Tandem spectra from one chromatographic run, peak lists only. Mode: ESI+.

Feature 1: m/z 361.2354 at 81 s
{"x": [105.0335,106.0343,180.0651,181.0681,361.2348],
 "intensity": [1.00,0.06,0.33,0.04,0.31]}

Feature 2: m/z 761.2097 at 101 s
{"x": [232.9867,287.1017,288.1025,309.0853,310.0835,531.0723,553.1801],
 "intensity": [0.10,1.00,0.18,0.11,0.07,0.04,0.04]}

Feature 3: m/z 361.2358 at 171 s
{"x": [119.0582,149.0713,149.0951,152.0701,159.0952,165.0652,170.1145,201.1218,215.1372,361.2350],
 "intensity": [0.05,0.11,0.19,0.04,0.06,0.07,0.05,0.10,0.05,1.00]}

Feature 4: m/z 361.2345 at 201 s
{"x": [123.1179,151.1104,153.1271,361.2354],
 "intensity": [0.05,0.06,0.10,1.00]}

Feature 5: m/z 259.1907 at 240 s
{"x": [81.0686,91.0545,122.0993,152.0665,153.0679,165.0701,166.0739,167.0839,168.0888,169.0915,198.9921,200.9924],
 "intensity": [0.04,0.04,0.04,0.06,0.10,0.09,0.20,0.42,1.00,0.04,0.04,0.04]}

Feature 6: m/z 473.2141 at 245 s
{"x": [86.0978,129.1006,135.0765,165.0912,166.0952,167.0949,169.0855,177.1265,181.0860,205.0042,237.1493,238.1507,261.1492,295.1863,413.1841],
 "intensity": [0.09,0.13,0.08,1.00,0.11,0.06,0.10,0.08,0.16,0.06,0.40,0.06,0.07,0.08,0.06]}

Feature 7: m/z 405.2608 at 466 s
{"x": [142.0594,293.1360,405.2627],
 "intensity": [0.04,0.12,1.00]}

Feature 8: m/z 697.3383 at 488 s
{"x": [337.0247,393.0864,525.1802,526.1838,581.2424,582.2449,583.2488,637.3058,638.3094,639.3102,659.2879,660.2919],
 "intensity": [0.08,0.16,0.22,0.06,1.00,0.32,0.06,0.74,0.27,0.06,0.65,0.15]}

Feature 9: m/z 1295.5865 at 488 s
{"x": [637.3039,638.3097,639.3131,659.2875,660.2933,661.2916,677.2988],
 "intensity": [0.15,0.14,0.04,1.00,0.35,0.05,0.04]}

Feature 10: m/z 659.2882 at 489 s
{"x": [345.1546,583.2438,639.3088,659.2866],
 "intensity": [0.03,0.06,0.07,1.00]}

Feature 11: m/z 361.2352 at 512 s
{"x": [149.0212,361.2346],
 "intensity": [0.11,1.00]}

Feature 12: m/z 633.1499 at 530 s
{"x": [123.0424,137.0569,167.0558,223.0629,224.0623,225.0570,237.1124,266.9984,281.0531,285.0075,287.0070,299.0599,300.0610,301.0606,355.0683,356.0703,357.0679,358.0697,359.0577,361.0305,431.0872,631.4400,631.4742,633.1515],
 "intensity": [0.06,0.04,0.03,0.08,0.05,0.08,0.03,0.03,0.03,0.09,0.08,0.06,0.03,0.07,0.14,0.07,0.19,0.06,0.03,0.03,0.03,0.02,0.03,1.00]}

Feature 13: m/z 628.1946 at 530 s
{"x": [73.0441,91.0571,123.0405,137.0573,149.0440,164.9233,165.0543,167.0540,207.0307,223.0628,224.0633,225.0427,226.0441,267.0002,268.9950,281.0501,282.0499,285.0109,286.0104,297.0832,298.0847,299.0608,300.0619,301.0564,303.0224,341.0219,355.0702,356.0695,357.0695,359.0287,360.0280,371.1009,372.1033,373.0869,429.0885,430.0891],
 "intensity": [0.04,0.08,0.06,0.05,0.10,0.04,0.05,0.04,0.06,0.55,0.15,0.27,0.05,0.13,0.04,0.16,0.05,0.39,0.15,0.06,0.04,0.47,0.17,0.08,0.05,0.09,1.00,0.34,0.32,0.28,0.07,0.20,0.08,0.08,0.10,0.04]}

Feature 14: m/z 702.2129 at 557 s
{"x": [73.0472,91.0553,149.0446,167.0573,223.0630,224.0664,225.0423,226.0441,239.0935,266.9973,281.0502,282.0501,285.0092,286.0096,287.0104,297.0839,299.0619,300.0618,301.0577,302.0629,341.0180,342.0181,355.0708,356.0713,357.0689,358.0681,359.0295,360.0273,361.0255,371.1012,372.1037,373.0826,429.0881,430.0886,431.0873,445.1201],
 "intensity": [0.13,0.04,0.07,0.07,0.38,0.08,0.21,0.05,0.06,0.09,0.10,0.04,0.31,0.10,0.04,0.14,0.44,0.10,0.08,0.04,0.12,0.06,1.00,0.27,0.15,0.05,0.40,0.15,0.07,0.18,0.08,0.06,0.19,0.09,0.05,0.05]}

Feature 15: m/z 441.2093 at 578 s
{"x": [121.0639,123.0394,137.0566,167.1065,181.0812,209.0741,267.1166,295.1515,315.1808,439.2330,439.3702],
 "intensity": [1.00,0.70,0.33,0.33,0.33,0.65,0.38,0.41,0.45,0.75,0.53]}

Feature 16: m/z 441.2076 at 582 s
{"x": [89.0606,123.0399,133.0847,137.0554,179.0664,191.1052,197.0775,209.0758,233.1899,237.1080,251.0903,293.1742,295.1476],
 "intensity": [0.73,1.00,0.42,0.57,0.50,0.41,0.58,0.70,0.70,0.74,0.50,0.42,0.50]}

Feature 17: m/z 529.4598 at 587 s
{"x": [89.0598,114.0640,123.0807,181.0843,193.0817,195.1033,197.0808,527.4463,529.4589],
 "intensity": [0.10,0.04,0.05,0.08,0.05,0.05,0.10,0.15,1.00]}

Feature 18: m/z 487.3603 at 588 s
{"x": [181.0845,195.0944,197.0806,211.0933,223.0899,233.1907,237.1088,271.1195,277.2202,487.3583],
 "intensity": [0.05,0.05,0.07,0.06,0.06,0.06,0.06,0.06,0.06,1.00]}

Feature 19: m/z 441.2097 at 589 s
{"x": [121.0652,123.0411,136.0488,138.0650,163.0749,165.0890,179.1011,181.0826,193.0816,195.1004,197.0755,223.0959,237.1095,238.1112,251.1272,255.1202,277.2173,381.1882],
 "intensity": [1.00,0.71,0.36,0.35,0.45,0.49,0.30,0.59,0.34,0.41,0.50,0.42,0.33,0.31,0.55,0.55,0.38,0.35]}

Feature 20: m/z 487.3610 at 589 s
{"x": [151.1488,165.0894,169.0865,181.0806,197.0835,207.0962,267.1203,277.2147,485.3513,487.3634],
 "intensity": [0.05,0.05,0.06,0.07,0.06,0.06,0.05,0.05,0.08,1.00]}

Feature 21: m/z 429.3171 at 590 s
{"x": [123.0423,175.1115,181.0822,427.3046,429.3161],
 "intensity": [0.07,0.05,0.07,0.12,1.00]}

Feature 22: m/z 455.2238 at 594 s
{"x": [123.0414,133.0857,137.0553,177.0896,183.0599,209.0785,255.1187,453.3517,453.3960],
 "intensity": [0.87,0.53,0.50,0.66,0.60,1.00,0.62,0.77,0.53]}

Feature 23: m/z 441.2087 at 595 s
{"x": [89.0605,121.0635,123.0414,124.0829,133.0867,153.0503,163.0777,165.0888,177.0878,181.0859,183.0642,209.1236,221.0797,221.1163,235.1298,237.1100,251.1268,253.1062,277.2092,315.1783,379.3297,439.2055],
 "intensity": [0.54,0.53,1.00,0.43,0.42,0.31,0.41,0.75,0.30,0.35,0.37,0.31,0.32,0.36,0.30,0.45,0.37,0.34,0.42,0.61,0.30,0.32]}

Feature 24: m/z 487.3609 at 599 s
{"x": [123.0415,147.0809,153.0986,165.0878,177.1254,181.0787,197.0761,305.1449,487.3606],
 "intensity": [0.05,0.05,0.04,0.05,0.04,0.04,0.05,0.04,1.00]}

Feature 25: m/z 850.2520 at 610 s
{"x": [73.0468,149.0446,167.0560,223.0633,224.0630,225.0435,239.0927,266.9987,281.0516,285.0098,286.0093,297.0806,299.0620,300.0630,301.0585,341.0197,342.0181,355.0705,356.0720,357.0675,359.0264,360.0285,361.0287,371.1014,372.1031,373.0958,415.0396,429.0889,430.0894,431.0838,445.1194,446.1185,447.1161,503.1058],
 "intensity": [0.04,0.05,0.05,0.24,0.04,0.11,0.05,0.05,0.12,0.15,0.05,0.08,0.37,0.08,0.08,0.09,0.04,1.00,0.35,0.18,0.31,0.10,0.05,0.33,0.11,0.09,0.05,0.20,0.12,0.05,0.08,0.04,0.04,0.04]}

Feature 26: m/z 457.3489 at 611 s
{"x": [123.0408,163.0716,181.0831,193.0826,237.1100,251.0925,455.2285,455.2685,457.3500],
 "intensity": [0.11,0.05,0.06,0.06,0.06,0.06,0.08,0.05,1.00]}

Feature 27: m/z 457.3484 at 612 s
{"x": [123.0401,124.0483,164.0779,181.0845,209.0774,253.1070,253.1416,311.1470,325.1620,457.3487],
 "intensity": [0.11,0.05,0.05,0.08,0.06,0.06,0.08,0.05,0.10,1.00]}

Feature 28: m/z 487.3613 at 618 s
{"x": [123.0402,165.0904,180.0762,181.0834,279.1217,429.2656,487.3625],
 "intensity": [0.09,0.04,0.04,0.06,0.04,0.04,1.00]}

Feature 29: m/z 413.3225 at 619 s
{"x": [121.1017,153.0896,197.0769,413.3241],
 "intensity": [0.07,0.05,0.05,1.00]}

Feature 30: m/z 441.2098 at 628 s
{"x": [89.0585,121.0624,123.0410,133.0855,165.0868,233.1867,441.2141],
 "intensity": [0.37,0.83,0.95,1.00,0.59,0.29,0.34]}

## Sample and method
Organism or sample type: Homo sapiens
Instrument: maXis
This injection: treatment: flash freeze; material: urine
Dataset: Urine Storage Study 5.16.22
Keywords: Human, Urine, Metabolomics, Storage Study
